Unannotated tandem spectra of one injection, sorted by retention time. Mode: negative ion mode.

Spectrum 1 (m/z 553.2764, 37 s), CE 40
<mass_to_charge>51.075 51.896 59.014 78.959 152.996 201.071 202.079 203.087 219.827 253.218 254.221 284.248 327.233 328.237 451.153 478.295 479.300 548.185</mass_to_charge>
<abundance>0.028 0.029 0.112 0.125 0.038 0.206 1.000 0.768 0.033 0.186 0.291 0.040 0.055 0.090 0.029 0.069 0.227 0.033</abundance>

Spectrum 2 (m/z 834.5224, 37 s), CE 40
<mass_to_charge>51.895 61.989 78.959 96.970 152.996 201.071 202.079 203.049 203.087 241.013 253.217 255.233 281.249 282.250 283.263 496.533 551.789 568.063</mass_to_charge>
<abundance>0.029 0.051 0.242 0.075 0.114 0.232 1.000 0.032 0.864 0.095 0.054 0.210 0.174 0.050 0.080 0.033 0.031 0.036</abundance>

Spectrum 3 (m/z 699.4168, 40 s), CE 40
<mass_to_charge>51.932 58.955 59.014 61.989 78.959 89.025 179.969 201.072 202.079 202.103 203.052 203.087 281.247 639.401</mass_to_charge>
<abundance>0.030 0.031 0.055 0.079 0.032 0.048 0.033 0.197 1.000 0.049 0.032 0.797 0.029 0.067</abundance>

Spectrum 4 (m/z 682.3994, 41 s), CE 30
<mass_to_charge>59.014 60.012 61.989 138.940 201.071 202.079 203.087 327.191 571.883</mass_to_charge>
<abundance>0.034 0.031 0.027 0.030 0.220 1.000 0.752 0.030 0.029</abundance>

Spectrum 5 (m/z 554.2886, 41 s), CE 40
<mass_to_charge>59.014 78.959 152.996 168.043 201.072 202.079 203.087 224.069 227.201 242.080 255.233 255.269 329.249 480.309 480.398</mass_to_charge>
<abundance>0.252 0.174 0.031 0.029 0.096 0.399 0.333 0.085 0.022 0.023 1.000 0.024 0.108 0.656 0.026</abundance>

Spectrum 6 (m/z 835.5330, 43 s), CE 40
<mass_to_charge>61.988 67.057 78.959 152.996 201.071 201.154 202.079 202.103 203.087 241.012 253.216 255.234 281.248 283.263 328.159 340.676 835.531</mass_to_charge>
<abundance>0.077 0.026 0.118 0.069 0.228 0.025 1.000 0.049 0.694 0.077 0.049 0.106 0.122 0.031 0.029 0.028 0.219</abundance>

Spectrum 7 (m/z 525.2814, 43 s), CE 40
<mass_to_charge>61.988 78.959 143.860 152.996 201.072 202.079 202.103 203.086 328.236 345.924 525.285</mass_to_charge>
<abundance>0.027 0.078 0.030 0.106 0.220 1.000 0.062 0.800 0.044 0.032 0.046</abundance>

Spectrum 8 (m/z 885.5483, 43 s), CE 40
<mass_to_charge>54.914 61.988 78.959 86.072 201.071 201.982 202.058 202.079 203.087 283.264 368.885</mass_to_charge>
<abundance>0.027 0.080 0.038 0.029 0.252 0.033 0.032 1.000 0.770 0.045 0.024</abundance>

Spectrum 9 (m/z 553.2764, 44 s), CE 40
<mass_to_charge>59.014 61.988 76.997 78.959 146.894 201.072 202.079 203.087 253.217 254.221 329.670 346.428 465.436 479.299</mass_to_charge>
<abundance>0.047 0.036 0.028 0.055 0.026 0.182 1.000 0.877 0.084 0.148 0.029 0.032 0.028 0.126</abundance>

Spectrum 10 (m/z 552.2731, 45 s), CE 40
<mass_to_charge>59.014 78.959 79.014 140.012 152.996 201.071 202.079 203.087 224.070 253.217 283.243 327.232 478.292 552.281</mass_to_charge>
<abundance>0.232 0.177 0.032 0.069 0.047 0.246 1.000 0.846 0.056 0.661 0.062 0.148 0.403 0.031</abundance>

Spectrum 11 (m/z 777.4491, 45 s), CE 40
<mass_to_charge>59.014 59.973 78.959 89.055 144.904 196.135 201.072 202.079 203.086 216.105 222.149 253.217 254.138 254.220 281.248 685.447 703.548</mass_to_charge>
<abundance>0.032 0.025 0.040 0.026 0.028 0.044 0.170 1.000 0.821 0.024 0.026 0.064 0.036 0.029 0.107 0.031 0.071</abundance>

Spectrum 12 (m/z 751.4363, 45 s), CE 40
<mass_to_charge>61.989 78.959 171.103 196.135 201.072 202.079 203.087 255.233 281.249 377.075 659.442</mass_to_charge>
<abundance>0.053 0.052 0.040 0.074 0.262 1.000 0.912 0.095 0.037 0.029 0.047</abundance>

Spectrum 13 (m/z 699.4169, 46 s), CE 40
<mass_to_charge>59.014 61.988 71.890 89.025 101.024 201.072 202.079 203.087 306.998 354.678 639.397 695.091</mass_to_charge>
<abundance>0.059 0.044 0.029 0.032 0.030 0.211 1.000 0.868 0.034 0.030 0.076 0.032</abundance>

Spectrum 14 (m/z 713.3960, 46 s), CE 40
<mass_to_charge>61.989 72.017 201.072 202.079 202.978 203.087 234.291 397.140 415.315 551.005 606.854</mass_to_charge>
<abundance>0.064 0.030 0.259 1.000 0.040 0.874 0.029 0.043 0.028 0.031 0.034</abundance>

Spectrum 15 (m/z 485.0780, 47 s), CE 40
<mass_to_charge>59.014 201.072 202.079 203.087</mass_to_charge>
<abundance>0.351 0.287 1.000 0.896</abundance>

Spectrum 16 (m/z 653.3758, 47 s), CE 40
<mass_to_charge>59.014 70.039 71.014 78.959 89.024 101.024 136.915 201.071 202.079 202.103 202.977 203.087 253.095 255.233 300.783</mass_to_charge>
<abundance>0.036 0.026 0.047 0.031 0.032 0.037 0.029 0.217 1.000 0.057 0.030 0.865 0.046 0.078 0.025</abundance>

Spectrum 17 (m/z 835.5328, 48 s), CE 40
<mass_to_charge>61.989 78.959 142.105 152.997 201.071 202.079 203.087 241.014 255.231 281.248 404.297 506.264 531.642 825.083 835.535</mass_to_charge>
<abundance>0.079 0.075 0.036 0.047 0.252 1.000 0.973 0.039 0.062 0.055 0.038 0.032 0.033 0.038 0.072</abundance>

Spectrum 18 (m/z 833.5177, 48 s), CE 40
<mass_to_charge>61.989 78.959 79.909 96.970 201.072 202.079 202.980 203.087 207.874 253.216 281.251 372.248 606.948 728.237 833.520</mass_to_charge>
<abundance>0.071 0.036 0.030 0.032 0.216 1.000 0.036 0.979 0.027 0.072 0.070 0.030 0.034 0.033 0.121</abundance>

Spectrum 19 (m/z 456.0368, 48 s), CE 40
<mass_to_charge>50.065 93.035 127.862 156.997 201.072 202.079 202.976 203.087 371.059</mass_to_charge>
<abundance>0.029 0.091 0.030 0.140 0.253 1.000 0.044 0.830 0.260</abundance>

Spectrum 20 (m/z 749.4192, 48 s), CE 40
<mass_to_charge>60.080 61.989 78.959 149.862 201.072 202.079 202.103 202.978 203.087 253.217 514.220 749.410</mass_to_charge>
<abundance>0.031 0.097 0.044 0.028 0.196 1.000 0.053 0.031 0.777 0.084 0.027 0.031</abundance>

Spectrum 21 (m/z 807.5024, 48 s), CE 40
<mass_to_charge>61.988 75.901 78.959 141.870 201.072 202.079 202.978 203.087 241.013 253.216 255.233 409.785 807.502</mass_to_charge>
<abundance>0.099 0.033 0.039 0.035 0.218 1.000 0.048 0.888 0.055 0.059 0.061 0.033 0.095</abundance>

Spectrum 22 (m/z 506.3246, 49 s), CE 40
<mass_to_charge>61.989 78.959 137.026 201.073 202.079 202.103 203.087 233.007 281.249 476.057 506.324</mass_to_charge>
<abundance>0.040 0.075 0.025 0.187 1.000 0.046 0.708 0.027 0.550 0.028 0.037</abundance>

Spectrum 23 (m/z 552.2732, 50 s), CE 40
<mass_to_charge>59.014 61.989 78.959 183.038 201.071 202.079 203.087 224.068 253.217 327.233 478.296</mass_to_charge>
<abundance>0.062 0.021 0.058 0.022 0.247 1.000 0.773 0.020 0.182 0.044 0.122</abundance>

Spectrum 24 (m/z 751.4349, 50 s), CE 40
<mass_to_charge>61.988 78.959 196.135 201.071 202.079 203.087 255.232 659.442 751.424</mass_to_charge>
<abundance>0.052 0.042 0.056 0.236 1.000 0.833 0.097 0.046 0.048</abundance>

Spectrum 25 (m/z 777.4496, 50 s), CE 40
<mass_to_charge>61.989 127.859 196.134 201.072 202.079 202.978 203.087 253.217 254.220 281.249 537.590 685.455 777.451</mass_to_charge>
<abundance>0.028 0.020 0.034 0.209 1.000 0.028 0.827 0.027 0.025 0.082 0.022 0.033 0.054</abundance>

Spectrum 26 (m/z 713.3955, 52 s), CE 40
<mass_to_charge>61.989 102.927 188.055 197.126 201.072 202.079 203.087 399.225 486.741</mass_to_charge>
<abundance>0.051 0.023 0.020 0.021 0.229 1.000 0.870 0.021 0.022</abundance>

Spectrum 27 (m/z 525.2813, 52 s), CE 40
<mass_to_charge>61.989 78.959 152.996 171.917 201.072 201.890 202.079 202.978 203.087 438.272 451.684</mass_to_charge>
<abundance>0.023 0.063 0.069 0.021 0.248 0.021 1.000 0.025 0.903 0.028 0.021</abundance>

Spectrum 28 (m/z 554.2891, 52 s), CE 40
<mass_to_charge>59.014 61.989 78.959 201.072 202.079 203.087 205.064 224.069 255.233 329.251 480.309</mass_to_charge>
<abundance>0.195 0.058 0.128 0.242 1.000 0.796 0.030 0.056 0.562 0.078 0.393</abundance>

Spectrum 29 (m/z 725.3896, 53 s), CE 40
<mass_to_charge>61.988 68.900 78.960 116.837 146.967 201.072 202.079 203.087 502.514 722.095 725.390</mass_to_charge>
<abundance>0.081 0.028 0.031 0.029 0.032 0.216 1.000 0.875 0.034 0.030 0.054</abundance>

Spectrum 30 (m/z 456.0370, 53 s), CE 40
<mass_to_charge>93.035 136.824 156.996 193.823 201.072 202.079 203.087 371.060 441.132</mass_to_charge>
<abundance>0.073 0.033 0.076 0.028 0.253 1.000 0.872 0.254 0.039</abundance>

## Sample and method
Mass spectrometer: Thermo Orbitrap Exploris 120
Sample: run type: pooled QC; material: Tumor cells; chromatography: HILIC; Atlantis Premier BEH Z-HILIC Column (2.1 × 100 mm, 1.7 μm)
Title: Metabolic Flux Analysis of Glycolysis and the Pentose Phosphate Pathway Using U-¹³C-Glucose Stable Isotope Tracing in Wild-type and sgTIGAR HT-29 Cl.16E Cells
